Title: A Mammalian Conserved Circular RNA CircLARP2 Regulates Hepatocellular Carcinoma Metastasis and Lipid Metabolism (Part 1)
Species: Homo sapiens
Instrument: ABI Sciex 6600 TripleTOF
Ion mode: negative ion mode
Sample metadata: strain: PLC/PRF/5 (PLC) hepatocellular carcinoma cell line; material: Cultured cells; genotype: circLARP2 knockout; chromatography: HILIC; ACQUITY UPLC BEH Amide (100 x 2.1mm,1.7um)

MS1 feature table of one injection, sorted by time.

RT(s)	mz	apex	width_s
1284	530.8687	1.7e5	28
1284	710.8364	1.0e5	21
1285	514.8952	6.6e5	36
1285	430.9292	1.7e5	40
1285	642.8485	1.1e5	20
1285	750.8176	1.1e5	28
1287	624.8713	2.8e5	23
1287	692.8582	2.4e5	24
1287	682.8301	9.9e4	25
1288	556.8837	3.0e5	31
1288	614.8430	1.1e5	35
1290	488.8964	2.7e5	33
1290	404.9309	9.9e4	27
1292	572.8557	1.9e5	38
1292	268.9553	1.1e5	30
1292	792.8005	1.0e5	26
1293	594.8571	1.1e5	15
1294	352.9214	1.4e5	36
1294	526.8708	1.0e5	28
1295	458.8820	1.9e5	14
1295	504.8681	1.8e5	45
1295	336.9432	1.6e5	30
1296	588.8411	1.3e5	39
1297	322.9057	3.2e5	32
1297	724.8147	1.2e5	28
1300	254.9179	5.8e5	36
1300	390.8931	2.1e5	29
1300	520.8522	1.7e5	39
1303	452.8639	2.0e5	43
1303	656.8282	1.2e5	31
1304	244.8889	9.8e4	36
1308	260.8745	1.2e5	33
1313	384.8758	2.7e5	49
1313	232.9229	1.0e5	31
1314	232.9357	9.6e4	46
1315	226.9185	2.2e5	71
1316	248.9008	5.3e5	62
1316	316.8886	3.7e5	60
1322	514.8350	1.3e5	60
1323	446.8465	1.4e5	58
1325	378.8589	1.5e5	53
1325	650.8108	1.2e5	46
1333	582.8235	1.2e5	44
1337	554.8715	9.2e4	41
1342	310.8717	1.9e5	69
